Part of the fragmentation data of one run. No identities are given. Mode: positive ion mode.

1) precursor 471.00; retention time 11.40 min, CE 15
169.9044	999
458.2028	868
364.3043	841
69.0476	789
466.5693	789
93.8956	762
249.8707	762
277.0995	702
445.4698	657
453.3586	631
303.0001	605
406.1917	605
89.9484	604
311.2074	552
433.9977	552
174.7878	526
251.0277	526
371.9860	526
138.1377	500
195.8502	500
287.1293	500
313.0645	500
416.9944	500
418.2086	500
464.9848	500
145.9583	473
310.2846	473
371.3880	473

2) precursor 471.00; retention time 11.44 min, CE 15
66.8945	999
79.9310	937
123.1379	874
136.9953	773
246.1072	749
149.1334	718
157.0646	718
81.0216	687
137.0496	654
120.0645	624
378.2663	624
464.8264	624
71.1018	593
90.9061	593
108.9159	593
119.9698	593
171.0173	593
174.1665	593
216.8093	593
240.0482	593
267.0079	593
341.3555	593
351.8664	593
426.9923	593
440.3167	593
464.8168	593
429.8417	583
56.8973	562

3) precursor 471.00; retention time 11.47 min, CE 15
67.8835	999
134.9305	911
296.0192	911
193.0695	850
201.0333	822
196.9695	734
225.1211	705
193.1607	675
278.1358	675
352.6567	646
391.2395	617
63.0953	587
66.0168	587
172.0566	587
258.3218	587
409.1020	587
61.0216	579
89.9992	558
323.0454	558
330.2979	558
339.0935	558
356.1997	558
384.8254	558
400.2343	558
53.9099	529
61.9201	529
66.9850	529
113.0606	529

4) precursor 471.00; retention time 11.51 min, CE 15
282.9583	999
237.1530	733
66.0747	706
60.0226	644
113.9919	644
85.9777	621
398.2015	621
175.0360	577
334.9977	555
100.0345	533
417.3711	524
421.6927	511
98.9961	488
295.0975	488
84.1054	465
396.0713	444
134.9392	422
294.8723	422
301.3398	422
63.8937	400
115.8358	400
134.9559	400
179.8465	400
219.2662	400
275.8256	400
316.2448	400
429.1172	400
233.2011	399

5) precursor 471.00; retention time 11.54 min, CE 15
70.0983	999
192.0461	969
69.9074	886
234.7493	886
92.9037	858
65.0872	831
144.9859	831
64.9365	803
139.9643	803
328.9212	803
87.0144	637
193.0575	637
453.3186	637
175.9757	554
254.1082	554
452.0949	554
128.1226	526
173.9797	526
254.9053	526
259.9031	526
303.1531	526
393.9977	526
408.3238	526
432.4597	526
318.0830	499
75.0360	498
90.9455	498
175.0893	498

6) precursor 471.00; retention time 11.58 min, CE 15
111.8429	999
126.9537	939
66.9196	908
213.0063	908
361.8264	908
416.4255	908
183.2080	883
88.9884	878
357.9435	878
150.0287	877
288.2133	848
286.2314	771
142.9703	762
271.7896	726
243.2620	696
452.8563	696
55.0160	673
132.1690	636
168.0605	636
126.0974	605
362.0676	605
407.1703	605
413.2583	605
437.3691	605
122.8325	575
316.1969	575
361.3934	575
383.9591	575

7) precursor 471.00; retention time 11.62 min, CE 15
88.9193	999
381.2954	749
75.9866	681
104.0021	681
179.8699	681
134.0099	659
398.2706	659
75.0249	636
227.2102	636
265.3274	590
453.3008	590
457.2032	586
231.1736	568
227.9336	510
128.0576	477
307.6972	477
316.9536	462
56.9581	431
83.9964	431
134.0499	431
145.8898	431
261.2221	431
269.0369	431
286.9736	431
319.1102	431
321.3488	431
338.9290	431
372.7293	431

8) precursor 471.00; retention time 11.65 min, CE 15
302.7604	999
278.0622	912
128.1697	717
174.1868	695
66.0476	673
351.4269	673
56.0450	652
105.9880	652
107.0745	652
351.7111	652
437.9374	652
190.1720	630
233.9027	630
318.9189	630
372.6764	630
435.7624	630
236.2496	608
355.0821	608
449.0435	608
461.0573	605
96.0542	543
243.0460	543
167.8660	521
189.8424	500
240.0828	500
288.9925	500
374.0410	500
172.1952	478

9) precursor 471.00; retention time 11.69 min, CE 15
186.0037	999
387.3746	969
122.1378	940
138.9275	940
178.0287	940
181.8527	911
317.2000	911
214.1311	882
382.2224	882
73.0836	852
151.9707	852
341.0251	852
155.0681	822
421.7629	822
78.0222	734
275.7202	676
346.1448	676
330.0765	651
186.9183	610
74.8906	597
84.1104	587
101.0491	587
407.8397	587
320.9807	559
75.0248	558
122.9397	558
135.0540	558
135.1814	558

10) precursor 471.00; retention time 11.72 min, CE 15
92.0327	999
97.0625	969
381.8461	969
337.8911	939
179.8717	908
120.9069	878
158.0590	878
224.8845	878
271.8069	878
326.7978	878
353.2028	878
73.0866	848
101.9992	848
144.0685	787
291.1387	787
405.1962	787
122.9857	770
324.0837	696
182.2043	657
71.0293	636
79.9158	636
98.0747	636
113.9805	636
253.8016	636
305.1832	628
141.0135	609
145.0666	605
234.7522	605

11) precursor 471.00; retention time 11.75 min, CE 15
447.2215	999
68.0803	755
342.3940	755
95.0544	742
78.8759	731
54.9803	707
71.9236	707
103.9182	682
233.8957	682
68.9165	616
352.2436	585
295.8676	560
347.9485	560
305.3341	553
146.1115	536
247.2261	536
121.0388	512
273.7354	512
306.2345	512
197.1501	487
208.0880	487
334.1977	487
408.8008	487
409.7581	487
141.0931	463
150.8479	463
179.0931	463
435.2189	463

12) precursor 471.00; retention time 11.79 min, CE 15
357.0199	999
239.8634	966
401.7440	966
274.8383	866
405.9778	866
370.3150	833
399.0109	799
134.8839	733
227.9214	733
329.0320	733
304.2205	699
374.7502	699
178.0346	666
222.9025	666
258.2253	666
317.9050	666
122.9268	640
77.0194	633
214.2675	633
252.8514	633
338.9999	633
413.4842	633
420.1725	633
460.3790	633
62.0250	599
185.1962	599
207.7853	599
347.3330	599

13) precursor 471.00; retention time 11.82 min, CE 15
67.0009	999
69.9460	999
77.9157	999
195.8401	999
400.6699	999
337.4118	966
105.0691	899
427.2357	833
239.7910	779
53.8948	766
102.9393	766
213.1832	766
185.0131	733
211.8997	733
243.1769	699
383.7491	699
394.7421	699
123.1077	666
170.8858	666
183.8771	666
270.2138	666
284.1192	666
327.0886	666
448.9450	666
56.0024	633
193.8786	633
234.8996	633
247.8759	633

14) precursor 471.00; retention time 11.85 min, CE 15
110.9682	999
329.2093	923
355.7975	923
377.8102	894
71.9050	865
177.0758	865
295.2289	837
349.0378	807
331.7596	739
93.0690	721
148.9234	663
161.0325	663
243.2207	640
118.9630	635
207.1653	635
413.2617	635
87.0905	577
166.9238	577
232.0632	577
246.9162	577
257.0466	577
265.7915	577
99.0047	576
349.3185	573
61.0571	548
87.0752	548
90.0913	548
99.9527	548

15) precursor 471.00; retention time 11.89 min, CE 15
121.0651	999
121.8367	755
467.8493	755
338.7922	731
368.3512	731
73.9543	706
184.8405	706
414.8099	706
435.4586	706
344.3863	682
377.3127	682
50.9275	633
309.0932	633
414.0827	589
120.9775	585
237.1291	512
277.2173	512
451.9992	512
71.0671	490
96.9482	487
225.1604	487
99.9753	485
123.8839	476
92.0888	463
188.0079	463
256.8896	463
322.3503	463
395.9582	463

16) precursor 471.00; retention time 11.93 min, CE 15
89.0576	999
121.0636	563
95.9257	492
174.9233	478
67.8889	450
213.1509	450
118.8850	436
280.2796	422
285.9976	422
266.7245	408
184.0847	394
193.1216	380
108.9005	366
59.9823	352
99.9641	324
304.1709	324
208.8516	310
165.0905	309
225.0565	303
238.1095	295
277.2089	295
396.9467	295
86.9091	281
95.9419	281
182.9150	281
229.8687	281
194.1033	281
52.9816	267

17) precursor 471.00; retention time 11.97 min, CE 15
92.9420	999
102.0037	815
290.8184	769
382.8445	769
68.9069	745
248.7327	745
400.3264	745
242.0624	699
291.8592	699
294.1701	699
328.8102	699
439.4898	699
72.0749	676
115.8986	676
71.0839	652
240.9912	652
330.6736	652
258.1303	536
378.3956	536
454.1036	536
328.3111	500
171.0907	496
89.8745	466
304.2910	466
313.7251	466
316.8344	466
365.9439	466
446.9350	466

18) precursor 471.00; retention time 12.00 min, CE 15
121.1029	999
129.8618	653
426.1522	634
69.9107	584
215.7881	577
273.9981	577
72.0945	557
80.8981	557
109.9662	557
205.8695	500
446.7564	500
121.0805	461
114.0431	442
432.9241	442
97.8605	423
300.8091	403
464.3555	403
77.9219	384
151.0283	384
430.2362	384
199.0458	383
71.8817	365
112.8919	365
166.2016	365
242.0475	365
277.2387	365
300.6773	365
315.1127	365

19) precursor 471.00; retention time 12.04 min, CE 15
201.1629	999
183.0512	799
256.2545	749
82.8782	724
165.0940	724
324.0051	724
280.0374	649
325.9473	575
201.2007	549
88.9165	500
113.0003	475
127.8391	475
136.0743	475
226.9649	475
232.7938	475
274.2489	475
335.6582	475
387.0916	475
409.9773	475
435.1823	475
118.8821	450
256.9016	450
267.7586	450
291.2844	450
318.0180	450
329.3904	450
346.0067	450
414.1340	450

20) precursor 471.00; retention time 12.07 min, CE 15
199.0407	999
393.9598	849
179.8336	774
198.1530	774
272.2617	749
306.8398	749
308.1923	749
428.0251	749
137.8892	723
291.3650	699
128.0708	624
240.8001	599
261.0331	587
303.7005	524
332.1071	524
171.2038	506
234.1231	500
240.0424	500
253.0745	500
415.2266	500
180.1069	494
60.0269	475
64.0623	475
182.2070	475
187.0330	475
206.9610	475
230.8973	475
237.2226	475

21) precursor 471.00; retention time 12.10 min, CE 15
346.2396	999
429.0450	906
429.4328	813
142.1002	743
350.2455	720
62.0219	697
370.8887	697
64.0237	674
332.0957	674
385.6844	674
460.0849	674
468.1307	674
88.9351	651
284.1199	585
170.9991	558
158.9568	553
64.9341	534
190.0522	534
191.9397	511
359.3159	511
417.8283	488
122.9417	485
251.1627	465
308.0020	465
354.7312	465
393.0139	465
124.9101	441
163.1498	441

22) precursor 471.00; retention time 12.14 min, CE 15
256.9001	999
187.7727	940
125.9914	911
127.9205	881
205.7683	881
209.0581	881
300.2769	881
401.3014	881
137.0833	852
416.8894	852
431.8947	823
139.1355	764
160.1673	705
344.9464	705
204.8278	676
404.6930	676
234.7501	646
373.8475	646
391.3951	617
231.9743	609
104.8897	588
322.1883	588
72.0580	558
186.1227	558
311.8278	558
316.1812	558
412.7760	558
193.0756	553

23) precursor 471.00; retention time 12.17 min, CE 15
428.5202	999
306.2947	726
427.1164	704
114.0726	681
328.1941	681
359.8933	681
225.0434	659
335.4060	659
430.3633	659
453.3906	659
95.8561	636
164.8659	636
410.9513	590
200.0437	568
189.8467	554
98.0742	522
424.7212	522
465.7615	500
297.0814	477
139.0504	454
281.1516	454
343.0648	454
220.9479	452
61.0735	431
86.0708	431
116.0973	431
211.0778	431
220.7595	431

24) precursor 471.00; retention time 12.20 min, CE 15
133.0862	999
76.9111	794
453.9631	794
77.8836	768
439.1518	768
170.1477	743
265.3015	743
214.0638	717
398.4779	717
77.0563	672
212.0823	666
109.8488	589
182.0320	589
217.8267	589
407.2935	589
233.1911	563
262.2400	538
328.8065	538
311.6841	512
352.8001	512
379.0693	512
453.3303	512
135.9011	509
62.0743	487
130.0392	487
146.0782	487
193.0088	487
208.0535	487

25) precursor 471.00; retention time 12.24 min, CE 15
183.8426	999
363.3039	968
384.8289	968
130.9148	963
454.2244	937
295.9509	905
410.3624	843
270.1751	749
335.2398	743
80.9417	735
283.0515	687
457.2898	687
230.0005	666
131.0610	624
333.1119	624
417.9585	624
169.9649	593
191.8383	593
222.9972	593
257.1165	593
453.2746	593
465.9672	593
77.9758	563
62.0235	562
76.0180	562
167.9983	562
220.2662	562
271.9867	562

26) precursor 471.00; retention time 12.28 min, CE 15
286.1207	999
109.0181	967
217.1568	967
121.0307	935
436.0611	935
71.9006	902
172.1122	902
72.0810	870
415.3640	774
268.1722	741
408.0068	741
79.0553	709
68.0010	677
174.9711	677
316.1376	677
58.9072	644
138.0568	644
376.9756	644
86.9202	612
183.0494	612
231.0575	612
245.7192	612
261.1899	612
349.1461	612
412.6986	612
426.2253	612
460.7260	610
74.1000	580

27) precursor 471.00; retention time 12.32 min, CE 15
181.0342	999
184.8682	542
117.0768	525
74.0493	491
170.9057	491
341.3736	491
272.7393	457
275.0313	440
328.9924	406
351.6519	406
408.3417	406
461.9276	406
203.1841	394
189.9649	390
286.9216	372
370.7100	372
441.5261	372
309.6936	367
221.0479	356
315.3416	356
327.6577	356
66.8877	339
342.1418	339
364.9655	339
85.1211	322
88.9297	322
127.9080	322
127.9515	322

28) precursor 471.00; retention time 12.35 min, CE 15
392.6633	999
103.9957	841
119.0545	841
411.2149	815
265.0962	789
278.9120	789
273.3119	762
450.3453	762
114.0912	736
447.4776	631
263.2796	591
299.9500	579
360.4038	579
135.0235	552
250.0552	552
393.2763	552
89.0592	526
184.9592	526
188.7816	526
326.7881	526
415.4620	526
64.0300	500
74.0415	500
122.0704	500
292.1362	500
329.8172	500
458.5254	500
67.8903	492

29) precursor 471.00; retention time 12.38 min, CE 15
422.1624	999
312.8806	970
74.1043	913
268.9550	913
94.9550	856
316.8229	856
409.4184	856
74.9291	828
171.1025	828
356.1795	828
173.9910	799
157.8274	742
180.9842	742
216.1211	741
444.8109	718
209.8792	714
144.9979	656
241.0331	628
386.8870	628
307.3215	599
329.2064	599
64.0056	571
113.0767	571
157.0026	571
209.8188	571
422.1148	571
444.9750	571
65.9562	560

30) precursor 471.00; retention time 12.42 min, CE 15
275.0877	999
326.7107	946
70.1024	789
147.9482	789
168.1439	789
177.0786	789
321.1879	789
388.9688	789
422.6805	789
437.3840	789
79.0833	762
140.1607	762
371.1266	762
70.0326	762
70.0186	736
162.0384	736
164.0842	736
211.0852	657
122.8546	631
166.0803	631
399.8325	605
84.9423	552
96.0740	532
162.1772	526
52.0747	500
98.0725	500
100.0077	500
111.8830	500

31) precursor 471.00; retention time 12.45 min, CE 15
227.0182	999
164.9473	714
448.1245	714
289.8198	690
223.1264	617
149.0478	595
339.6873	580
231.8779	547
81.0314	523
106.9015	523
381.1747	523
192.0095	476
247.2637	476
341.8304	476
359.4124	476
186.1752	453
89.9641	452
137.1010	452
148.9124	452
172.0132	452
206.0211	452
311.7745	452
314.0128	452
335.2528	452
134.9070	449
72.0026	445
78.9465	428
135.9100	428

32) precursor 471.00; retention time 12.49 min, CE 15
345.0605	999
213.8378	864
135.1645	810
174.9287	810
197.7735	675
175.8407	648
465.7492	621
116.0994	575
355.8605	567
157.9796	558
155.9619	540
161.1783	540
164.9996	540
297.6898	540
91.9675	537
112.8979	530
96.1196	513
101.9850	513
108.0628	513
181.9440	513
213.8163	513
245.0964	513
265.2641	513
345.9773	513
387.1183	513
82.9880	486
124.9425	486
146.9129	486

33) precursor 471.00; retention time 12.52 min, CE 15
168.1642	999
136.0752	868
276.8524	841
125.0255	815
106.0210	789
249.8072	789
76.9140	736
69.8772	710
177.1137	683
75.9551	679
430.9679	641
187.0046	605
122.9507	583
202.0706	579
462.8588	579
194.0639	552
451.9055	552
82.8931	526
111.9179	526
323.9930	526
396.3158	526
72.9479	525
224.1982	500
292.9723	500
346.4252	500
402.2181	500
427.3534	500
96.0899	473

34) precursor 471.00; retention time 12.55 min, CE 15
376.2683	999
405.0979	974
86.0042	814
385.1986	774
453.1302	774
85.8634	749
427.8568	749
60.0647	724
338.3519	724
348.7192	724
315.9480	674
174.9747	649
72.8759	640
452.2274	624
286.1617	603
131.0876	599
426.0710	599
65.0136	594
224.0834	575
81.0726	549
89.0318	524
58.0008	475
85.0561	475
93.0770	475
103.9986	475
109.0351	475
153.0226	475
179.9900	475

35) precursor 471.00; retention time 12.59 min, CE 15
378.8607	999
308.3570	866
203.1293	737
345.1149	693
249.1023	650
305.8357	650
50.0248	628
118.0713	606
214.9896	540
216.1114	498
419.1217	498
67.0865	477
146.0546	433
241.0243	433
443.7057	433
165.9142	412
332.6580	412
373.0494	412
419.7215	412
77.9364	390
128.9106	390
133.9303	390
137.1754	390
192.0777	390
212.8595	390
286.1929	390
291.8625	390
292.2398	390

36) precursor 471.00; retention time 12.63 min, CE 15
166.0384	999
438.7682	970
202.8358	828
272.8716	828
291.8902	828
164.9187	742
164.9277	657
244.0424	657
420.9121	638
103.8532	599
129.0232	599
192.9999	599
323.0867	599
446.2621	599
92.0485	571
320.6701	571
461.1314	571
66.9592	542
175.1601	542
388.8170	542
87.9472	514
95.8716	514
107.0867	514
197.8820	514
232.9998	514
282.1860	514
292.9503	514
332.0879	514

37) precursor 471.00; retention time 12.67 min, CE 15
69.9424	999
74.0831	999
180.1719	968
71.0568	937
352.0529	905
365.0175	905
437.7228	905
392.3375	874
351.2208	812
444.3993	812
468.7379	812
138.1378	749
239.9723	718
402.4031	718
386.2720	702
211.2342	687
220.0393	687
287.7741	687
335.0617	687
189.0594	624
242.7893	624
392.7910	624
447.3853	624
299.7563	623
62.9695	593
112.0660	593
136.1712	593
169.9866	593

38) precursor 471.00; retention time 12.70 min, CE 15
381.2803	999
435.1917	799
103.9492	733
126.1025	710
392.3118	710
76.9736	688
226.8817	688
407.9398	688
168.8538	687
131.8579	666
235.1859	666
242.2110	666
296.7603	666
391.4120	644
414.8635	644
280.7908	621
318.9545	555
370.7298	533
345.6572	488
442.5199	488
127.9327	478
409.1517	466
76.0085	422
101.9964	422
202.8818	422
234.0864	422
246.9070	422
397.3622	422

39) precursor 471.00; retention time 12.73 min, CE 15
199.0452	999
80.0976	864
306.9496	837
68.8862	810
80.0214	783
101.1169	783
138.9808	783
187.2203	783
251.9581	756
349.4061	756
290.9339	648
350.1747	648
70.9985	621
106.0740	621
163.0495	621
156.0931	592
87.0919	588
205.7641	567
315.1925	567
425.3140	567
56.9726	513
65.8817	513
164.1479	513
179.9458	513
197.7916	513
249.9795	513
340.7468	513
420.2176	513

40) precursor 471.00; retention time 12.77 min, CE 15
186.8002	999
375.7472	949
173.9420	774
134.0894	749
137.8191	749
297.9240	749
331.6877	749
430.0580	749
83.9254	724
203.8870	724
131.9410	699
422.0016	699
331.8221	599
453.2978	599
213.8269	575
379.8976	575
141.0770	549
211.0809	549
418.0055	549
122.0618	518
119.8361	500
240.0255	500
433.6504	500
131.9809	475
163.1133	475
177.0464	475
296.9896	475
302.7065	475

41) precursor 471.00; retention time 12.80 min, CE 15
272.0067	999
258.8156	939
420.9266	939
63.0499	908
286.1589	908
339.7364	908
245.8391	878
118.0859	848
131.1339	848
350.2378	757
153.8280	726
453.2043	726
326.7372	696
56.0114	666
216.2158	666
346.3442	666
99.9552	619
86.9930	605
213.2459	605
345.1252	605
407.6571	605
273.1032	591
252.2413	580
129.8877	575
134.1414	575
220.1463	575
392.9314	575
408.8233	575

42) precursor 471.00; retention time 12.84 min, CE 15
98.9842	999
160.8304	772
324.3808	749
330.8043	704
243.8680	681
343.3617	681
347.7882	681
224.9534	659
266.2500	659
99.1170	590
107.0467	545
140.9450	545
178.9415	522
243.7779	522
363.4104	477
417.1899	477
448.5414	477
331.8969	454
362.8708	454
383.9847	454
70.1042	431
138.9375	431
153.1582	431
176.8364	431
70.0238	409
76.8945	409
149.1280	409
151.9417	409

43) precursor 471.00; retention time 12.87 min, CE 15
249.0332	999
134.9932	878
218.9548	706
239.9292	685
58.9771	663
130.0145	663
249.0228	638
95.0107	620
162.9715	620
355.3243	620
121.8823	619
398.0301	578
453.3356	578
411.7286	543
56.0051	535
240.2793	535
343.0408	492
164.9249	450
261.1506	428
89.9401	407
98.9254	407
135.1277	407
159.0862	407
197.8851	407
163.8237	385
259.9560	385
284.2333	385
323.2857	385

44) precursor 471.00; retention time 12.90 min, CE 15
197.9972	999
339.1023	969
431.9482	969
343.3007	939
153.1727	908
447.3527	848
360.0760	731
223.1132	696
161.0079	666
358.0161	666
85.1019	636
264.2904	636
325.9359	636
252.1296	605
281.2349	605
451.0136	605
64.0070	575
69.9675	575
200.0430	575
228.9954	575
249.2997	575
379.3349	575
431.2199	575
429.1544	545
97.9824	545
105.9010	545
145.8474	545
163.0135	545

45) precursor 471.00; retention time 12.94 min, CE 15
339.6602	999
69.9129	849
56.0305	789
63.0344	789
451.8602	789
181.0126	762
324.3575	762
65.0766	657
399.9633	657
120.8324	631
427.8390	619
352.3736	605
135.0946	552
76.8743	527
276.7229	526
362.4337	526
288.0661	500
314.0708	500
189.9518	493
58.9179	473
131.1152	473
150.8722	473
156.1996	473
178.0154	473
219.7573	473
292.0346	473
330.3021	473
345.2997	473

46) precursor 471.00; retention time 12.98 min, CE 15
177.0235	999
133.1042	970
261.1506	940
54.0696	911
134.1265	911
417.1920	881
428.7700	881
168.8241	852
395.2502	805
52.0006	676
120.8729	676
134.0388	676
317.8269	676
320.0244	676
92.9026	617
457.4035	617
331.2137	588
68.0470	564
59.9623	558
188.9736	558
196.8680	558
239.0845	558
263.8469	558
381.1689	558
400.2174	558
445.8525	558
252.0035	529
301.1425	529

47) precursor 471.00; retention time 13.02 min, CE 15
147.0773	999
167.0315	860
293.0346	860
72.0167	833
229.1670	777
445.8975	749
135.9495	666
128.9282	639
70.9850	611
156.0795	577
55.9975	555
246.9888	555
65.9431	527
319.3841	527
326.6505	527
359.7259	527
403.1725	527
406.6613	527
111.8725	500
199.0673	500
208.7567	500
220.0175	500
229.7729	500
257.1655	500
277.7707	500
279.3282	500
336.8345	500
342.4100	500

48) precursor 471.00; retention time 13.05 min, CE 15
261.0293	999
452.0853	571
289.1200	457
166.8282	428
306.7280	428
96.8614	426
270.8099	414
303.1413	385
82.9403	371
69.0421	328
67.0443	285
223.9945	285
226.0171	285
301.8898	285
307.1132	285
307.9411	285
453.3229	285
95.0854	271
139.0147	271
155.1645	271
285.2442	271
310.8330	271
422.2893	271
425.2466	271
288.0847	263
58.0421	257
108.0377	257
236.7308	257

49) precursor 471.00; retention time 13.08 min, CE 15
432.7769	999
70.0135	749
326.9363	749
233.9247	724
339.0545	724
381.8381	724
192.1050	649
303.2547	649
134.1111	582
89.9298	575
246.1791	575
351.2126	575
292.7436	549
116.9145	524
241.0035	524
66.9642	500
157.1385	475
183.9974	475
332.1600	475
374.0257	475
393.8808	475
400.8380	475
453.3371	475
76.0256	471
93.8939	450
122.9118	450
130.1368	450
188.1783	450

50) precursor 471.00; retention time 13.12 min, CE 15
410.1495	999
257.0832	888
178.0027	860
94.1040	833
373.3193	833
428.7551	833
236.1724	805
383.8653	805
216.8353	638
83.8723	611
206.9993	611
423.8592	611
193.9422	583
114.8922	555
113.0138	527
132.9017	527
155.8149	527
250.7928	527
438.1542	527
108.0840	500
188.8665	500
247.0747	500
252.0255	500
338.1768	500
265.8381	497
94.8911	497
52.0213	483
90.9037	480

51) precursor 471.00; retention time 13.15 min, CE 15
126.0089	999
230.8541	874
423.7102	803
144.0517	774
114.9681	749
120.0979	749
167.1837	749
398.0858	749
139.9986	724
201.7860	724
308.0928	724
378.4609	724
105.1012	708
103.0073	699
210.2530	699
429.1887	674
451.3230	599
384.8842	575
383.9300	554
231.0500	549
234.1505	524
238.1296	524
258.9352	524
62.9608	500
76.8882	500
222.8262	500
281.9152	500
105.1066	490

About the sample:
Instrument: Waters SYNAPT G2-S
